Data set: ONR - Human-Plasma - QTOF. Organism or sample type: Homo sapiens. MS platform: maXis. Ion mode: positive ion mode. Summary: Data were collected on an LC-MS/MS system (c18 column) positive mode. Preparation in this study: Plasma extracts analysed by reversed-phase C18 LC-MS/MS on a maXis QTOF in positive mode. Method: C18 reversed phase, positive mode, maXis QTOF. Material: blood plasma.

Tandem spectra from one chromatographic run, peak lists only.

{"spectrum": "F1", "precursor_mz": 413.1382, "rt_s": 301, "ms2": [[109.1023, 6], [142.9382, 100], [144.9410, 6], [157.1025, 5], [197.1309, 6], [253.1930, 21], [254.1984, 9]]}

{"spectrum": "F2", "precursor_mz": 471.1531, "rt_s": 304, "ms2": [[123.1150, 2], [164.9206, 3], [290.1946, 2], [308.2179, 2], [435.1739, 10], [471.1526, 100]]}

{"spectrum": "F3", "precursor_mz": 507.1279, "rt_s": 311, "ms2": [[471.1487, 13], [473.1550, 5], [507.1298, 100]]}

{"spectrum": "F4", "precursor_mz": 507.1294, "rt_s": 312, "ms2": [[80.9486, 4], [471.1508, 8], [473.1557, 10], [505.2382, 4], [507.1287, 100]]}

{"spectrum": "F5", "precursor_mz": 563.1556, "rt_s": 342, "ms2": [[491.1974, 5], [527.1830, 10], [529.1640, 4], [563.1563, 100]]}

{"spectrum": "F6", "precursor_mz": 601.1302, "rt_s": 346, "ms2": [[563.1398, 7], [565.1512, 16], [599.1307, 47], [601.1294, 100]]}

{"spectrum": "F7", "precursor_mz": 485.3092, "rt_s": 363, "ms2": [[482.2782, 5], [483.2948, 20], [485.3088, 100]]}

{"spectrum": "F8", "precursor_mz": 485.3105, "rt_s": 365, "ms2": [[483.2921, 13], [485.3098, 100]]}

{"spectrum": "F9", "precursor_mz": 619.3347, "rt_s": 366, "ms2": [[125.9921, 6], [290.9271, 6], [331.9548, 10], [351.9622, 5], [393.9704, 23], [413.9761, 16], [415.9720, 20], [455.9886, 10], [457.9807, 5], [475.9936, 19], [477.9886, 39], [540.0074, 100], [541.0038, 6], [558.0176, 29]]}

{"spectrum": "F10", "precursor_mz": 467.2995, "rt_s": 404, "ms2": [[262.9215, 4], [465.2783, 11], [467.2987, 100]]}

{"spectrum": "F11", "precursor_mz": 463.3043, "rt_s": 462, "ms2": [[80.9479, 5], [107.0863, 4], [109.1006, 4], [165.0917, 15], [166.1010, 4], [239.2330, 4], [329.2458, 4], [343.2186, 4], [345.2395, 6], [463.3037, 100]]}

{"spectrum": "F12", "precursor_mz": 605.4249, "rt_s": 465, "ms2": [[262.9267, 6], [343.2176, 5], [605.4240, 100]]}

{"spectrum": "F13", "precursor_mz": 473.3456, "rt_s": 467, "ms2": [[140.0369, 35], [473.3456, 100]]}

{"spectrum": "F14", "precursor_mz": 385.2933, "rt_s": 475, "ms2": [[297.2847, 6], [324.3263, 11], [355.2196, 5], [373.2303, 4], [385.2918, 100]]}

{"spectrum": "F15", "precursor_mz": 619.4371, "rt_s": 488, "ms2": [[125.9908, 6], [269.9342, 6], [331.9572, 10], [373.9691, 7], [393.9696, 20], [413.9791, 20], [415.9739, 14], [455.9884, 22], [475.9938, 28], [477.9889, 40], [540.0055, 100], [541.0024, 6], [558.0164, 33], [619.4413, 16]]}

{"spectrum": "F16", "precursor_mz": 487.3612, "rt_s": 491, "ms2": [[485.3309, 3], [487.3607, 100]]}

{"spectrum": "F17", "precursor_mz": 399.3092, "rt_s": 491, "ms2": [[83.0474, 4], [123.0433, 5], [311.2967, 11], [312.2979, 6], [399.3090, 100]]}

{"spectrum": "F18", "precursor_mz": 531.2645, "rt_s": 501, "ms2": [[311.2922, 8], [343.2192, 8], [375.1712, 11], [531.2628, 100]]}

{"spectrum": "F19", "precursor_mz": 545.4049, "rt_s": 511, "ms2": [[238.1096, 5], [361.5220, 7], [545.4025, 100]]}

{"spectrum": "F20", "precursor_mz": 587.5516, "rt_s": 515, "ms2": [[200.9555, 8], [343.2252, 7], [345.2394, 10], [519.2635, 10], [558.0164, 6], [585.3312, 9], [587.5497, 100]]}

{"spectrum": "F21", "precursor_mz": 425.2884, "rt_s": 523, "ms2": [[113.0592, 5], [425.2863, 100]]}

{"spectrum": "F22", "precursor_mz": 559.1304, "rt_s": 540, "ms2": [[559.1301, 100], [559.4169, 22]]}

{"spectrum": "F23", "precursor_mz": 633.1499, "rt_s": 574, "ms2": [[223.0626, 3], [225.0578, 3], [283.0515, 1], [283.2614, 2], [285.0062, 2], [286.0047, 1], [299.0685, 2], [301.0564, 2], [355.0722, 4], [356.0706, 2], [357.0661, 7], [358.0693, 1], [431.0923, 2], [633.1496, 100]]}

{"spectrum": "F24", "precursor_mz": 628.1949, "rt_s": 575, "ms2": [[223.0632, 59], [224.0640, 17], [225.0440, 25], [281.0498, 22], [285.0103, 38], [286.0095, 17], [299.0630, 49], [341.0189, 19], [355.0722, 100], [356.0677, 30], [357.0680, 22], [359.0261, 17], [371.1017, 28], [372.1016, 14]]}

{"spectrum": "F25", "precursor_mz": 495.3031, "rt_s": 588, "ms2": [[184.8884, 10], [242.8500, 8], [271.1114, 4], [493.2233, 4], [495.3035, 100]]}

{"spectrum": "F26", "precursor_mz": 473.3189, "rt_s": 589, "ms2": [[80.9476, 12], [213.0132, 6], [249.0662, 20], [305.1302, 54], [306.1350, 5], [361.1946, 100], [362.1945, 27], [417.2577, 14], [418.2517, 5], [419.2676, 5], [471.3692, 7]]}

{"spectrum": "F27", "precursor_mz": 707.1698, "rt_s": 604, "ms2": [[80.9475, 2], [184.8875, 2], [208.0295, 1], [223.0648, 4], [281.0522, 2], [284.8122, 2], [285.8134, 2], [299.0791, 2], [342.7769, 2], [343.0158, 2], [355.0717, 2], [357.0700, 5], [361.0289, 2], [707.1673, 100]]}

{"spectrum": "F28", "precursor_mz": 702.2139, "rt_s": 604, "ms2": [[184.8878, 12], [223.0663, 28], [225.0412, 19], [281.0509, 19], [285.0106, 20], [299.0615, 31], [341.0190, 14], [355.0711, 100], [356.0714, 27], [357.0688, 21], [359.0281, 28], [371.1009, 22], [372.1039, 10], [429.0884, 22]]}

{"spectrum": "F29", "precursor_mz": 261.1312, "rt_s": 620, "ms2": [[148.0868, 4], [161.1010, 6], [192.8715, 5], [261.1302, 100]]}

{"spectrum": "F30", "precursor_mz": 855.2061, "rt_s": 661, "ms2": [[190.8989, 7], [223.0657, 9], [281.0519, 7], [285.0138, 7], [299.0628, 10], [301.0656, 7], [355.0716, 34], [356.0728, 21], [357.0682, 24], [373.1006, 9], [374.0887, 7], [429.0867, 8], [430.0923, 8], [855.2054, 100]]}

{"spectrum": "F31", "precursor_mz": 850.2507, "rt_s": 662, "ms2": [[223.0625, 22], [281.0502, 21], [285.0089, 17], [299.0632, 37], [300.0628, 11], [341.0183, 17], [355.0688, 100], [356.0678, 29], [357.0678, 23], [359.0253, 26], [371.1030, 36], [373.0996, 11], [429.0893, 24], [431.0826, 11]]}

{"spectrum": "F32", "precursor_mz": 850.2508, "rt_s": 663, "ms2": [[223.0621, 16], [225.0395, 14], [266.9983, 11], [281.0514, 19], [299.0617, 19], [341.0168, 19], [355.0706, 100], [356.0720, 35], [357.0654, 24], [359.0275, 28], [371.1015, 41], [429.0881, 35], [430.0905, 12], [445.1160, 24]]}

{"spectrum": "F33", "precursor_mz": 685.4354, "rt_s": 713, "ms2": [[685.4348, 100]]}

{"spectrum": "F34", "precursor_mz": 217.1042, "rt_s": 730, "ms2": [[80.9479, 16], [82.9459, 9], [106.0640, 5], [133.9292, 12], [217.1048, 100]]}

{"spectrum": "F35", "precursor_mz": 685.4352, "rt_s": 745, "ms2": [[80.9494, 4], [90.9765, 6], [107.9687, 5], [121.0626, 4], [158.9635, 5], [175.0368, 5], [197.0771, 6], [209.0782, 9], [226.9527, 8], [249.1111, 6], [255.1215, 4], [683.4315, 7], [683.6278, 4], [685.4343, 100]]}

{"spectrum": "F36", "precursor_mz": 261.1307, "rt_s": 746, "ms2": [[90.9758, 4], [164.1079, 4], [202.8685, 5], [259.1129, 4], [261.1301, 100]]}

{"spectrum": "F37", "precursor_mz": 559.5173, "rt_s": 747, "ms2": [[90.9769, 9], [158.9648, 9], [181.0877, 3], [183.0599, 4], [195.1009, 5], [197.0772, 3], [209.0811, 5], [216.9213, 4], [235.1292, 3], [237.1095, 8], [251.1247, 5], [255.1186, 4], [261.1462, 4], [559.5177, 100]]}

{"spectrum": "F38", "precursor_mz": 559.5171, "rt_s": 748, "ms2": [[90.9754, 5], [107.9671, 4], [118.9718, 4], [123.0413, 8], [158.9646, 9], [181.0820, 8], [195.0996, 4], [217.0446, 4], [235.1316, 4], [255.1221, 4], [557.3484, 4], [557.4380, 5], [557.4940, 4], [559.5150, 100]]}

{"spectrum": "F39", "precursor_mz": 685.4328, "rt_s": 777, "ms2": [[90.9784, 8], [123.0417, 8], [132.9906, 5], [158.9643, 10], [197.0757, 6], [205.0450, 5], [207.0972, 5], [226.9503, 9], [255.1266, 5], [263.1224, 6], [397.2248, 6], [683.4367, 10], [683.6272, 7], [685.4353, 100]]}

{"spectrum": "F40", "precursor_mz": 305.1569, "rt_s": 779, "ms2": [[167.9951, 9], [303.1409, 16], [305.1579, 100]]}

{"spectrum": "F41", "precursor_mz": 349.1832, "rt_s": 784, "ms2": [[80.9477, 4], [90.9756, 5], [184.8844, 5], [293.1387, 5], [347.1695, 18], [349.1830, 100]]}
